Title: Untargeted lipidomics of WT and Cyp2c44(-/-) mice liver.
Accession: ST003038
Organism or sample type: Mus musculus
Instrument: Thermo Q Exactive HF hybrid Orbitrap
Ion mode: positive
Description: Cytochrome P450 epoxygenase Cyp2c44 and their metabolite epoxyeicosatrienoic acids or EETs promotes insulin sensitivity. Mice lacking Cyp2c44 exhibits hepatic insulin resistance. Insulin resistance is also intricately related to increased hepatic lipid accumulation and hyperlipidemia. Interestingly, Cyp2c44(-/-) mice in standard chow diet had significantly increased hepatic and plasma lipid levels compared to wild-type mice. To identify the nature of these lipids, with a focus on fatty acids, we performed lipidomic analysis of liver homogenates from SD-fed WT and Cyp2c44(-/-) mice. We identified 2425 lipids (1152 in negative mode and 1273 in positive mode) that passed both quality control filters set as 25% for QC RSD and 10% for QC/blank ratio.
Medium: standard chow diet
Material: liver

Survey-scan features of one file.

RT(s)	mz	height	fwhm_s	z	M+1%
559	616.6034	1.0e7	4	1	39
559	706.7446	8.9e6	3	1	47
559	818.6643	8.7e6	4	1	42
559	596.5977	8.6e6	2	1	45
559	798.6865	8.6e6	4	1	59
559	930.7772	6.2e6	6	1	60
559	447.3462	5.8e6	37	-	-
559	586.5188	3.9e6	4	1	39
559	674.6089	3.3e6	4	1	50
559	668.5824	3.1e6	3	1	43
559	910.7508	2.8e6	8	1	62
559	760.6232	2.7e6	3	1	51
559	1176.8547	2.3e6	3	1	93
559	960.7660	2.2e6	7	1	64
559	1047.8089	2.1e6	7	-	-
559	884.7354	1.5e6	8	1	78
559	834.8274	1.3e6	5	1	57
559	736.7569	1.1e6	5	1	54
559	1014.7969	1.0e6	8	-	-
559	1030.7860	1.0e6	10	1	75
560	569.4926	8.6e6	4	1	44
560	590.5868	8.6e6	3	1	44
560	631.5654	8.1e6	3	1	37
560	367.3201	6.5e6	3	-	-
560	914.7833	5.8e6	5	1	62
560	862.7507	5.2e6	4	1	50
560	932.7916	4.4e6	5	-	-
560	698.6093	3.7e6	3	1	47
560	551.4815	3.7e6	4	1	44
560	880.7594	2.8e6	4	-	-
560	780.6729	2.7e6	4	-	-
560	934.7511	2.6e6	8	1	72
560	954.7744	2.4e6	16	1	73
560	649.5726	2.3e6	8	1	61
560	860.7375	2.2e6	13	-	-
560	759.6388	2.1e6	6	-	-
560	878.7441	2.0e6	7	1	86
560	956.7905	1.9e6	5	1	67
560	928.7608	1.8e6	21	1	56
560	770.6300	1.7e6	3	-	-
560	768.5554	1.6e6	9	1	51
560	369.3512	1.6e6	8	-	-
560	828.6465	1.5e6	4	-	-
560	853.7301	1.3e6	4	-	-
560	980.7914	1.2e6	16	1	55
560	804.8202	1.1e6	5	1	56
561	339.2889	9.1e6	4	1	22
561	605.5492	7.9e6	4	1	48
561	1289.1529	5.2e6	4	1	74
561	341.3046	4.6e6	4	1	23
561	1263.1396	3.3e6	4	-	-
561	802.6347	2.8e6	4	1	48
561	623.5622	2.5e6	4	-	-
561	847.7293	2.3e6	5	1	70
561	624.5930	1.8e6	5	1	51
561	579.5338	1.8e6	4	-	-
561	581.5507	1.5e6	3	-	-
561	599.5811	1.4e6	4	-	-
561	793.6167	1.3e6	6	-	-
561	719.6405	1.1e6	11	-	-
562	828.6918	4.3e6	5	1	53
562	980.2794	2.5e6	4	1	76
562	598.5769	2.2e6	4	-	-
562	983.2716	1.3e6	4	-	-
562	1564.0027	1.2e6	5	-	-
563	203.9273	7.9e6	5	2	14
563	204.1719	5.6e6	5	-	-
563	204.1781	4.3e6	5	-	-
563	809.9272	3.6e6	6	-	-
563	815.2786	3.5e6	4	-	-
563	300.9923	1.5e6	5	-	-
563	817.1511	1.4e6	4	-	-
563	1048.8143	1.3e6	9	-	-
564	1463.3187	6.6e6	4	1	91
564	760.6446	3.4e6	5	1	55
564	786.6613	3.4e6	11	-	-
564	1073.8296	1.3e6	5	1	60
564	837.6777	1.1e6	8	-	-
565	734.6318	4.7e6	6	1	50
565	267.2105	4.1e6	4	-	-
565	594.5831	3.5e6	4	-	-
565	726.6389	2.1e6	4	-	-
565	842.6683	1.4e6	6	1	58
565	856.7120	1.4e6	5	-	-
566	773.6528	3.7e6	5	-	-
566	1014.7547	3.0e6	4	1	70
566	784.6462	2.9e6	5	1	48
566	654.6397	2.5e6	5	1	48
566	861.7420	2.1e6	8	-	-
566	742.6343	1.9e6	6	-	-
566	818.8347	1.4e6	4	-	-
566	810.6652	1.2e6	6	-	-
567	886.7519	7.0e6	7	1	57
567	680.6197	6.7e6	5	1	47
567	700.6248	3.1e6	6	1	58
567	497.4714	2.5e6	4	1	45
567	1438.9723	2.0e6	4	1	102
567	448.3497	1.7e6	37	-	-
567	869.7258	1.4e6	5	1	69
567	383.3304	1.3e6	6	-	-
567	923.7709	1.2e6	4	1	68
567	746.6291	1.1e6	4	-	-
567	654.6040	9.7e6	4	1	44
567	932.7917	5.1e6	6	1	62
567	912.7667	5.1e6	9	1	68
567	804.6844	3.7e6	3	1	45
567	964.7390	3.5e6	6	1	69
567	656.5821	3.5e6	4	1	51
567	738.6203	3.3e6	3	1	63
567	1488.9882	2.9e6	4	1	101
567	862.6944	2.5e6	6	1	73
567	1023.8112	2.0e6	4	1	60
567	1049.8281	1.8e6	4	1	81
567	676.6252	1.5e6	5	-	-
567	597.4895	1.1e6	3	-	-
567	938.7242	1.0e6	7	1	79
568	800.6780	9.0e6	4	-	-
568	936.7672	7.0e6	7	1	64
568	202.2162	4.2e6	8	1	14
568	1258.2336	3.4e6	4	1	90
568	962.7801	3.4e6	8	1	77
568	813.6860	3.3e6	3	1	54
568	694.6696	3.0e6	3	-	-
568	1055.2984	3.0e6	4	1	104
568	1054.2988	2.7e6	3	-	-
568	774.6617	2.4e6	7	1	53
568	303.2317	2.4e6	7	1	24
568	1541.0179	2.0e6	3	1	84
568	778.8026	1.8e6	3	1	52
568	881.7620	1.7e6	7	1	62
568	836.7342	1.6e6	5	-	-
568	628.5867	1.6e6	4	-	-
568	744.6519	1.4e6	4	-	-
568	836.6793	1.3e6	8	-	-
568	808.7038	1.3e6	4	1	56
568	1128.8354	1.2e6	3	1	85
568	1565.0193	1.2e6	6	1	128
568	827.7011	1.2e6	4	-	-
568	958.8050	1.2e6	14	1	69
568	283.2055	1.1e6	10	-	-
568	808.5853	1.0e6	9	1	44
569	1491.0026	9.4e6	3	1	89
569	916.7971	8.9e6	4	1	61
569	668.6551	8.3e6	4	1	45
569	938.7808	7.8e6	7	1	60
569	846.6953	7.2e6	3	1	50
569	914.7247	6.6e6	4	1	67
569	864.7659	6.0e6	6	1	53
569	748.7923	5.8e6	3	1	52
569	748.6464	3.8e6	4	1	51
569	429.3722	3.6e6	6	1	33
569	888.7104	3.5e6	4	1	66
569	1016.7702	3.2e6	7	1	74
569	964.7948	2.9e6	7	1	69
569	855.7450	2.3e6	4	1	61
569	718.6333	2.0e6	12	-	-
569	557.4560	1.4e6	6	1	45
569	702.6404	1.4e6	4	-	-
569	999.8085	1.4e6	3	-	-
569	1452.9860	1.3e6	4	1	83
569	798.6639	1.3e6	7	1	53
569	942.8076	1.2e6	5	1	55
569	898.7236	1.1e6	5	1	63
570	696.6142	9.6e6	3	1	47
570	680.6560	6.8e6	3	1	42
570	1414.9710	3.3e6	3	1	85
570	828.6517	2.9e6	3	-	-
570	369.3512	2.4e6	12	1	30
570	626.6372	2.3e6	3	-	-
570	659.5958	2.0e6	3	-	-
570	573.4515	1.5e6	5	-	-
570	902.7263	1.4e6	3	-	-
570	670.5984	1.2e6	3	-	-
571	1273.2520	8.6e6	3	1	42
571	720.6509	8.4e6	4	1	48
571	1043.7878	2.9e6	4	1	47
571	633.5816	2.7e6	4	1	40
571	339.2891	2.3e6	5	-	-
571	573.4874	1.8e6	5	-	-
572	843.7327	6.1e6	5	1	57
572	1449.9752	4.9e6	6	1	86
572	678.6400	2.1e6	3	-	-
572	607.5654	1.5e6	3	-	-
572	369.3366	1.4e6	3	-	-
572	270.3229	5.7e6	5	-	-
572	268.1359	5.3e6	5	1	30
572	268.1278	5.3e6	6	-	-
572	227.1791	5.2e6	5	1	13
572	626.6089	2.9e6	4	1	40
572	214.1716	2.2e6	5	-	-
572	241.1945	1.6e6	5	-	-
572	609.5823	1.4e6	4	-	-
572	200.1509	1.1e6	5	-	-
573	270.3317	3.7e6	6	-	-
573	793.6880	2.4e6	4	1	64
574	788.6773	7.3e6	9	1	54
574	736.6462	6.8e6	5	1	52
574	269.2041	6.4e6	5	-	-
574	710.6304	5.3e6	5	1	57
574	203.4109	2.7e6	4	-	-
